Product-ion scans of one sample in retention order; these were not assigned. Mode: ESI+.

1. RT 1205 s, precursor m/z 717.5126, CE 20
MZ;int
123.113;0.449
211.092;0.232
225.107;0.254
304.665;0.130
309.275;0.275
329.246;0.159
349.195;0.362
349.227;0.456
350.193;0.413
350.227;0.275
351.211;1.000
370.353;0.304
374.222;0.283
471.919;0.188
472.723;0.196
499.321;0.275
573.481;0.283
593.438;0.384
647.549;0.152
670.563;0.152
715.518;0.123
715.539;0.210

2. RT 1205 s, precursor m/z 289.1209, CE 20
MZ;int
43.053;0.518
192.241;0.082
205.193;0.318
289.123;1.000

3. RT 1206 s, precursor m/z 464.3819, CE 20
MZ;int
112.048;0.008
115.017;0.008
184.010;0.007
199.091;0.012
215.085;0.009
239.192;0.010
323.142;0.006
464.382;1.000

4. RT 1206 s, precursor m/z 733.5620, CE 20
MZ;int
46.065;0.141
46.069;0.112
184.070;0.448
191.066;0.098
201.168;0.083
202.923;0.029
205.117;0.086
253.129;0.038
335.214;0.083
344.988;0.069
362.232;0.071
365.223;0.895
365.261;0.057
366.228;0.143
367.226;0.067
375.247;0.071
628.393;0.093
671.397;0.112
685.549;0.057
731.544;0.117
731.584;0.071
733.561;1.000

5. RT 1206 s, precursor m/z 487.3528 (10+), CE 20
MZ;int
43.053;0.082
46.064;0.736
156.118;0.074
158.131;0.313
161.010;0.053
176.143;0.199
177.144;0.144
305.151;0.099
313.608;0.042
354.259;0.044
381.515;0.102
424.392;0.355
425.392;0.190
442.398;0.417
442.530;0.104
443.405;0.201
444.403;0.049
487.353;1.000
489.249;0.078
489.298;0.104
489.330;0.070
489.363;0.049

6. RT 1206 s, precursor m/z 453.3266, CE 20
MZ;int
46.063;0.643
175.182;0.107
187.036;1.000
205.214;0.107
216.992;0.107
222.969;0.107
226.950;0.381
248.872;0.107
255.255;0.107
272.131;0.107
276.246;0.107
281.089;0.119
304.981;0.107
315.255;0.107
339.184;0.107
397.464;0.107
407.264;0.238
413.132;0.345
413.256;0.655
422.875;0.107
453.329;0.798

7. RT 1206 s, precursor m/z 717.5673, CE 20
MZ;int
44.049;0.245
121.104;0.075
135.115;0.119
162.135;0.067
191.173;0.054
195.095;0.108
215.174;0.111
225.105;0.103
329.112;0.101
336.221;0.121
349.194;0.361
349.230;0.497
350.227;0.062
351.206;0.165
352.211;0.116
518.079;0.108
631.457;0.052
647.328;0.072
669.541;0.098
715.541;0.113
715.675;0.101
717.564;1.000

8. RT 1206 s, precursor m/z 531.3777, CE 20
MZ;int
46.065;0.221
94.955;0.020
159.113;0.078
208.088;0.020
209.112;0.091
224.125;0.020
226.945;0.116
247.906;0.020
249.143;0.094
279.347;0.020
313.382;0.020
342.033;0.020
373.247;0.020
395.295;0.058
402.295;0.042
445.464;0.020
451.299;0.056
463.179;0.042
464.389;0.107
466.391;0.087
474.337;0.096
531.378;1.000

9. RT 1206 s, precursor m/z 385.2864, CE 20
MZ;int
43.057;0.185
56.913;0.032
57.069;0.157
162.008;0.114
175.094;0.121
230.096;0.032
284.859;0.032
304.304;0.114
306.374;0.032
321.317;0.182
339.341;0.110
342.204;0.032
355.140;0.103
357.862;0.032
382.959;0.075
385.287;1.000

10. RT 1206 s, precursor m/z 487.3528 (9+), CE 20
MZ;int
46.065;0.693
46.107;0.041
75.025;0.169
138.270;0.024
158.134;0.198
160.112;0.101
176.146;0.126
196.199;0.085
263.195;0.058
418.344;0.109
424.390;0.563
425.391;0.133
427.938;0.029
431.292;0.041
442.402;0.271
443.405;0.186
487.356;1.000
489.288;0.041
489.327;0.085
490.149;0.041
491.857;0.043
730.794;0.072

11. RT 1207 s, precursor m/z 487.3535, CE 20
MZ;int
46.064;0.786
75.025;0.089
158.133;0.057
159.133;0.130
176.143;0.150
234.073;0.051
266.281;0.123
311.122;0.047
408.365;0.052
412.102;0.116
424.391;0.614
425.394;0.138
426.084;0.039
426.392;0.157
427.390;0.051
441.311;0.061
442.398;0.324
443.407;0.137
444.413;0.039
448.335;0.054
485.371;0.089
487.354;1.000

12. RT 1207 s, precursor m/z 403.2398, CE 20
MZ;int
58.964;0.025
113.901;0.025
118.143;0.025
133.830;0.025
137.937;0.025
159.065;0.025
190.918;0.025
201.810;0.025
237.180;0.131
242.271;0.025
286.730;0.025
297.816;0.025
298.918;0.128
356.289;0.075
359.678;0.025
361.191;0.089
364.073;0.025
365.802;0.025
385.097;0.025
403.238;1.000

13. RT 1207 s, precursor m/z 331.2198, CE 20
MZ;int
78.907;0.100
91.052;1.000
119.112;0.100
141.935;0.100
228.965;0.456
240.268;0.689
245.024;0.100
270.337;0.100
304.688;0.100
315.006;0.433
331.218;0.922

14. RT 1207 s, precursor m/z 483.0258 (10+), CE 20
MZ;int
40.961;0.222
45.032;0.152
126.666;0.078
142.934;0.161
186.996;0.130
265.043;0.087
283.170;0.135
321.061;0.043
344.993;0.087
365.262;0.165
365.985;0.117
403.070;0.352
404.075;0.148
415.161;0.152
415.267;0.196
416.153;0.204
427.195;0.104
481.354;0.183
483.022;1.000
485.037;0.074
485.309;0.091
486.381;0.083

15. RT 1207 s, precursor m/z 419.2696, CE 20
MZ;int
57.070;0.024
142.058;0.014
293.131;0.010
372.279;0.014
391.225;0.019
401.243;0.019
419.271;1.000

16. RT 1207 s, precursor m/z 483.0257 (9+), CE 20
MZ;int
40.961;0.250
46.064;0.444
60.044;0.472
86.096;0.319
125.933;0.361
153.998;0.257
164.918;0.410
168.013;0.229
223.117;0.153
239.096;0.264
329.168;0.403
344.996;0.382
359.202;0.201
403.075;0.229
412.261;0.194
421.077;0.222
438.136;0.160
439.417;0.257
481.349;0.153
483.026;1.000
485.373;0.535
486.207;0.285

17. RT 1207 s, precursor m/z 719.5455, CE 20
MZ;int
59.059;0.095
134.101;0.072
189.159;0.093
195.052;0.126
208.100;0.068
293.131;0.062
349.192;0.070
349.230;0.472
350.234;0.167
351.207;0.348
351.231;0.138
352.210;0.103
463.345;0.068
475.234;0.085
605.928;0.056
655.496;0.068
659.304;0.078
663.439;0.074
669.784;0.074
717.514;0.408
717.572;0.454
719.544;1.000

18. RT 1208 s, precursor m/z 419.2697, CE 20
MZ;int
51.075;0.005
82.064;0.029
117.993;0.005
185.091;0.015
220.026;0.005
269.268;0.005
293.129;0.014
317.688;0.005
342.335;0.005
380.251;0.005
419.270;1.000

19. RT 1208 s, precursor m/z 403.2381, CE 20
MZ;int
46.036;0.131
59.902;0.020
64.967;0.020
92.875;0.020
199.047;0.020
212.173;0.020
233.122;0.020
237.907;0.020
240.842;0.020
269.096;0.088
276.089;0.083
283.262;0.109
350.347;0.020
352.108;0.020
360.316;0.039
400.849;0.020
403.238;1.000

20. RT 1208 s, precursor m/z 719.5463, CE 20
MZ;int
59.059;0.346
60.078;0.150
121.099;0.144
158.015;0.068
184.072;0.130
195.095;0.070
257.947;0.089
319.219;0.066
329.203;0.097
349.196;0.163
349.229;0.401
350.229;0.212
351.208;0.597
352.209;0.161
353.245;0.091
354.167;0.082
659.480;0.078
675.464;0.103
717.510;0.298
717.530;0.315
717.564;0.484
719.543;1.000

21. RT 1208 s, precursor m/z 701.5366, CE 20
MZ;int
40.961;0.009
57.070;0.022
119.083;0.023
149.131;0.031
161.129;0.016
176.146;0.013
189.161;0.011
195.099;0.016
215.175;0.015
233.221;0.009
317.209;0.018
333.199;0.812
333.236;0.010
334.202;0.082
335.214;0.492
336.216;0.114
369.343;0.026
415.271;0.017
477.271;0.010
518.376;0.009
590.028;0.011
701.536;1.000

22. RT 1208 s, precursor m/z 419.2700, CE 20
MZ;int
142.058;0.017
151.107;0.021
289.061;0.018
333.234;0.006
338.137;0.014
419.270;1.000

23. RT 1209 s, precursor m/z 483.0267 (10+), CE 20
MZ;int
45.035;0.440
60.044;0.376
60.052;0.312
62.981;0.392
86.095;0.512
142.938;0.304
149.128;0.288
164.918;1.000
171.003;0.240
209.116;0.448
265.040;0.248
345.001;0.240
415.148;0.248
415.278;0.488
415.304;0.360
416.150;0.264
421.078;0.344
481.276;0.376
481.376;0.320
483.030;0.864
485.333;0.248
485.374;0.928

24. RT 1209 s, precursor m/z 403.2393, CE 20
MZ;int
43.054;0.064
55.990;0.014
57.067;0.066
118.088;0.063
122.126;0.014
149.017;0.014
163.901;0.014
184.032;0.014
229.831;0.014
283.259;0.054
284.261;0.080
296.174;0.014
302.068;0.014
305.223;0.014
311.786;0.026
323.290;0.028
323.864;0.015
343.130;0.061
355.141;0.014
403.239;1.000

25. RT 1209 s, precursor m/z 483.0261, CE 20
MZ;int
40.961;0.125
52.074;0.102
83.032;0.102
98.982;0.102
135.002;0.364
164.920;0.716
165.919;0.636
166.913;0.466
169.993;0.409
265.044;0.523
266.044;0.761
305.242;0.330
346.375;0.148
403.064;0.682
405.751;0.159
413.883;0.261
415.256;0.466
415.273;0.352
481.276;0.364
481.358;0.773
481.400;0.602
483.023;1.000

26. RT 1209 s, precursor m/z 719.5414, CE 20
MZ;int
40.961;0.160
60.083;0.083
206.088;0.090
233.095;0.052
238.103;0.133
317.217;0.093
349.191;0.214
349.227;0.257
350.200;0.155
350.232;0.243
351.207;0.776
352.211;0.236
353.224;0.141
507.360;0.067
515.439;0.057
544.825;0.057
585.105;0.109
659.271;0.093
699.514;0.060
717.523;0.381
717.571;0.764
719.543;1.000

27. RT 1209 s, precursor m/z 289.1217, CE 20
MZ;int
62.930;0.493
89.910;0.123
90.998;0.123
146.094;0.781
157.863;0.123
170.957;0.123
195.992;0.616
211.135;0.123
224.130;0.123
228.226;0.452
234.179;0.123
236.046;0.452
244.014;0.123
244.124;0.849
289.120;1.000

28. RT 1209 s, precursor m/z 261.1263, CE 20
MZ;int
42.037;0.073
45.982;0.016
58.068;0.089
62.054;0.016
67.988;0.016
107.952;0.016
116.051;0.032
116.154;0.023
123.841;0.016
134.999;0.061
176.071;0.093
187.240;0.068
189.059;0.061
261.126;1.000

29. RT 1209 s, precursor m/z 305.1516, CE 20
MZ;int
44.051;0.135
54.013;0.025
56.113;0.025
56.209;0.025
58.064;0.253
65.035;0.025
212.234;0.161
305.151;1.000

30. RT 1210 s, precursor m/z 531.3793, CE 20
MZ;int
60.049;0.112
63.096;0.023
70.063;0.023
159.116;0.135
162.077;0.023
184.220;0.023
233.215;0.023
236.798;0.023
273.749;0.023
302.242;0.023
351.047;0.023
363.306;0.023
379.213;0.099
426.854;0.023
455.012;0.023
462.256;0.023
463.297;0.064
464.382;0.211
465.377;0.097
510.452;0.023
529.406;0.102
531.379;1.000

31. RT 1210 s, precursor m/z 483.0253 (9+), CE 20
MZ;int
45.032;0.649
48.051;0.066
48.241;0.066
59.059;0.350
164.918;0.803
165.025;0.117
301.107;0.204
310.078;0.139
314.987;0.226
344.998;0.241
403.069;0.854
413.131;0.255
415.151;0.197
416.273;0.387
481.277;0.328
481.301;0.219
481.346;0.277
481.436;0.182
483.024;1.000
485.021;0.131
485.295;0.416
485.378;0.876

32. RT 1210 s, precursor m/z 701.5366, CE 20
MZ;int
57.068;0.010
59.047;0.014
108.088;0.015
111.114;0.019
121.098;0.027
146.105;0.012
149.130;0.026
161.129;0.016
195.097;0.022
207.026;0.012
233.222;0.015
315.055;0.011
317.203;0.016
333.199;0.683
333.240;0.015
334.201;0.135
335.214;0.599
336.217;0.058
369.344;0.011
563.432;0.019
699.522;0.017
701.537;1.000

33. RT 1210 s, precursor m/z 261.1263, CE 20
MZ;int
49.032;0.022
56.894;0.022
117.874;0.022
118.038;0.022
125.132;0.022
134.005;0.022
247.797;0.022
261.125;1.000

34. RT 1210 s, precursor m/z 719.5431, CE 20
MZ;int
40.961;0.107
59.059;0.325
60.046;0.137
179.175;0.117
205.192;0.172
319.221;0.105
336.916;0.115
349.192;0.390
349.229;1.000
350.194;0.085
350.234;0.205
351.207;0.555
352.211;0.125
463.290;0.097
572.513;0.085
618.458;0.102
650.446;0.083
684.553;0.115
717.508;0.278
717.536;0.223
717.566;0.560
719.546;0.930

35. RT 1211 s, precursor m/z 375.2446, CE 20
MZ;int
41.038;0.018
85.097;0.009
112.047;0.007
181.123;0.011
247.119;0.007
249.107;0.011
261.191;0.007
375.245;1.000

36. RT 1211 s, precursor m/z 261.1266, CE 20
MZ;int
67.986;0.021
78.077;0.021
80.015;0.021
80.902;0.021
99.048;0.021
108.079;0.089
119.944;0.021
189.165;0.021
200.202;0.122
203.901;0.021
219.877;0.021
231.021;0.048
261.127;1.000

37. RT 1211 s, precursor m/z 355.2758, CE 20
MZ;int
46.068;0.234
58.065;0.286
67.924;0.040
73.911;0.040
90.977;0.238
102.058;0.040
121.067;0.040
129.055;0.137
138.146;0.040
193.079;0.040
200.202;0.040
301.920;0.040
349.191;0.040
353.759;0.040
355.275;1.000

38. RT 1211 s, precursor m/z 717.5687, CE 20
MZ;int
59.060;0.123
95.084;0.076
161.132;0.101
195.099;0.072
216.178;0.058
335.216;0.134
347.206;0.132
349.192;0.539
349.228;0.517
350.198;0.099
350.233;0.187
351.211;0.311
351.916;0.033
352.212;0.082
369.343;0.062
464.381;0.058
489.344;0.041
648.566;0.029
651.277;0.056
704.431;0.158
715.548;0.056
717.569;1.000

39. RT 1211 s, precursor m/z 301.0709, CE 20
MZ;int
41.915;0.237
59.989;1.000
93.895;0.237
103.061;0.263
165.842;0.237
178.786;0.237
189.808;0.237
206.929;0.237
256.245;0.237
262.867;0.237
267.756;0.842

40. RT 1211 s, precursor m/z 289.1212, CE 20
MZ;int
55.006;0.088
147.058;0.088
177.111;0.088
194.900;0.088
289.125;1.000

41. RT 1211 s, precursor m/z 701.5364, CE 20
MZ;int
109.098;0.017
123.114;0.018
135.115;0.017
147.116;0.012
161.128;0.026
177.161;0.012
179.178;0.011
187.145;0.011
217.198;0.012
315.185;0.020
317.204;0.011
331.183;0.017
332.187;0.015
333.198;0.761
334.201;0.202
335.214;0.472
336.217;0.091
369.347;0.013
370.352;0.013
699.575;0.013
700.003;0.012
701.536;1.000

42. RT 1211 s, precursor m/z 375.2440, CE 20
MZ;int
57.068;0.015
121.064;0.015
156.075;0.010
213.124;0.014
375.244;1.000

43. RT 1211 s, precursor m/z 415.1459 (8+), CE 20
MZ;int
57.068;0.462
58.846;0.056
60.010;0.356
84.679;0.062
89.059;0.363
119.089;0.281
142.935;1.000
148.020;0.088
165.122;0.275
166.441;0.094
172.114;0.238
239.963;0.181
388.534;0.056
417.032;0.294
417.207;0.162
417.256;0.331
458.549;0.056
490.565;0.056
491.300;0.056
510.367;0.056
532.183;0.056
965.684;0.062

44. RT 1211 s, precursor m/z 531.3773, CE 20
MZ;int
46.064;0.106
51.918;0.017
59.992;0.017
84.090;0.017
110.875;0.017
121.062;0.060
144.930;0.063
216.962;0.017
226.940;0.060
228.974;0.017
233.187;0.079
270.839;0.017
297.035;0.017
323.753;0.017
325.174;0.017
325.676;0.017
335.872;0.017
351.996;0.017
368.268;0.079
389.260;0.069
464.380;0.146
531.380;1.000

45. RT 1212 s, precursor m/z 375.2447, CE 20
MZ;int
40.960;0.013
45.033;0.013
59.989;0.025
111.042;0.009
186.076;0.018
236.114;0.015
249.105;0.015
284.768;0.009
309.981;0.010
375.244;1.000

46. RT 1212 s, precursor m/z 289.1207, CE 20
MZ;int
77.904;0.062
104.885;0.062
159.192;0.062
165.165;0.062
172.797;0.062
181.156;0.062
189.855;0.062
283.953;0.062
289.120;1.000

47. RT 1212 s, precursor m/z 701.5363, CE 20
MZ;int
57.069;0.010
107.085;0.016
109.099;0.010
117.068;0.011
121.097;0.009
123.115;0.009
133.084;0.009
135.114;0.014
147.115;0.022
161.130;0.015
162.133;0.023
201.161;0.010
317.203;0.011
333.198;0.821
333.355;0.011
334.202;0.127
335.213;0.547
336.217;0.105
338.019;0.011
347.191;0.015
699.528;0.012
701.536;1.000

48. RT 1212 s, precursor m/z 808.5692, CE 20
MZ;int
126.117;0.132
129.096;0.092
146.979;0.366
184.068;0.105
185.072;0.126
396.309;0.092
464.380;0.089
525.348;0.095
603.526;0.395
623.490;0.184
625.512;0.161
626.509;0.142
648.552;0.097
703.557;0.121
704.556;0.111
747.481;0.105
749.489;0.245
782.553;0.140
784.567;0.153
788.657;0.121
806.550;0.537
808.572;1.000

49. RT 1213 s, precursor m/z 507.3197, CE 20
MZ;int
42.036;0.098
44.011;0.035
109.085;0.035
139.036;0.156
139.069;0.168
139.084;0.043
142.057;0.180
177.071;0.035
201.913;0.035
224.902;0.035
237.922;0.035
282.741;0.035
317.665;0.035
323.186;0.164
336.659;0.035
375.095;0.035
419.237;0.086
421.035;0.035
421.196;0.141
424.395;0.117
449.654;0.035
507.323;1.000

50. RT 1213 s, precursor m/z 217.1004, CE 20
MZ;int
73.938;0.346
105.091;0.346
146.978;0.346
159.891;0.346
201.967;0.346
213.037;0.346
217.101;1.000

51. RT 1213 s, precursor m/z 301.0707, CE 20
MZ;int
137.049;0.818
236.385;0.273
251.919;0.273
256.258;1.000
256.271;0.879

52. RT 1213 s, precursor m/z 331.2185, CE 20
MZ;int
58.064;0.115
91.054;0.197
112.010;0.027
150.818;0.027
163.039;0.027
224.026;0.052
231.742;0.027
240.261;0.245
247.307;0.027
253.896;0.027
277.836;0.027
301.167;0.094
316.747;0.027
331.219;1.000

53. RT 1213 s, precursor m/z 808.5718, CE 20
MZ;int
146.980;0.424
147.115;0.126
166.063;0.110
175.144;0.121
184.069;0.334
265.252;0.118
358.312;0.146
495.430;0.118
598.475;0.152
603.522;0.289
624.558;0.183
625.505;0.340
626.509;0.312
637.381;0.112
703.550;0.180
747.477;0.121
748.488;0.121
749.490;0.141
780.532;0.138
782.557;0.197
806.552;0.354
808.567;1.000

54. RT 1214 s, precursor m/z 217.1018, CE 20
MZ;int
62.919;0.290
125.083;0.290
129.913;0.290
217.101;1.000

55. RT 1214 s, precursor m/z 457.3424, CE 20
MZ;int
63.908;0.030
88.874;0.030
117.068;0.111
131.931;0.030
190.161;0.154
191.127;0.141
193.148;0.030
253.250;0.030
268.336;0.030
314.917;0.030
315.179;0.101
340.123;0.030
352.029;0.030
373.775;0.030
391.017;0.030
398.656;0.030
406.248;0.030
414.194;0.030
415.149;0.077
440.409;0.154
457.342;1.000

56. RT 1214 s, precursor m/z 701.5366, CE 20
MZ;int
40.960;0.025
133.098;0.012
135.113;0.020
137.130;0.014
149.128;0.026
175.163;0.012
184.070;0.011
195.091;0.018
196.100;0.014
273.249;0.011
315.186;0.020
318.205;0.018
332.184;0.011
333.198;0.561
333.223;0.010
334.200;0.175
335.213;0.539
335.240;0.011
336.219;0.053
555.690;0.017
563.184;0.011
701.536;1.000

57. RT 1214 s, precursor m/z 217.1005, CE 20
MZ;int
43.054;1.000
47.095;0.177
67.353;0.177
123.509;0.177
129.598;0.177
136.755;0.177
200.197;0.921

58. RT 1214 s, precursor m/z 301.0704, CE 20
MZ;int
60.078;0.565
68.962;0.196
71.899;0.217
76.026;1.000
96.904;0.196
190.901;0.196
195.126;0.196
200.967;0.196
248.969;0.196
266.034;0.196

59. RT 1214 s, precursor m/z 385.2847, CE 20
MZ;int
48.985;0.066
55.053;0.427
58.071;0.390
61.982;0.066
76.982;0.066
92.057;0.412
117.939;0.066
125.094;0.353
131.072;0.221
132.121;0.066
214.156;0.323
231.087;0.066
264.211;0.066
324.951;0.066
342.053;0.066
358.168;0.066
385.286;1.000

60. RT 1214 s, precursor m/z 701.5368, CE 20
MZ;int
41.038;0.011
87.042;0.010
107.085;0.011
120.085;0.010
135.116;0.014
149.130;0.010
161.130;0.011
165.163;0.012
166.095;0.011
175.146;0.015
187.147;0.010
196.095;0.012
259.239;0.015
317.205;0.023
331.184;0.015
332.189;0.010
333.198;0.511
334.203;0.123
334.224;0.013
335.213;0.376
336.216;0.039
701.536;1.000

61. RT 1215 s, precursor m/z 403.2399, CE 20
MZ;int
55.998;0.020
90.919;0.018
97.919;0.018
129.985;0.122
134.172;0.018
136.074;0.090
139.118;0.018
152.102;0.018
176.002;0.018
184.777;0.018
237.048;0.108
275.995;0.018
298.234;0.018
321.785;0.018
333.185;0.018
334.997;0.018
352.689;0.018
378.751;0.018
385.128;0.018
396.474;0.018
403.238;1.000

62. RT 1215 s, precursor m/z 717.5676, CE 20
MZ;int
149.132;0.183
237.110;0.114
319.216;0.086
347.177;0.126
349.191;0.214
349.229;1.000
350.200;0.114
350.231;0.163
351.206;0.617
365.228;0.071
389.337;0.111
487.347;0.069
512.958;0.089
549.104;0.080
589.455;0.094
613.468;0.097
647.327;0.111
648.556;0.143
675.503;0.077
715.465;0.137
715.524;0.100
717.567;0.634

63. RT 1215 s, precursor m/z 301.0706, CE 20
MZ;int
58.063;0.369
69.072;0.500
79.914;0.107
136.950;0.107
145.053;0.107
225.803;0.107
275.176;0.393
287.215;0.345
287.753;0.107
292.050;0.107
301.071;1.000

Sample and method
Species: Homo sapiens
MS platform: Bruker TIMS tof MS
Material: urine
Extract: untreated raw urine
Sample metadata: sample source: Urine; factor: Metabolite peak Area; chromatography: Reversed phase; Bruker Intensity Solo 1.8 C18-2 (2.1 × 100 mm 1.8 μm 90 Å)
Study: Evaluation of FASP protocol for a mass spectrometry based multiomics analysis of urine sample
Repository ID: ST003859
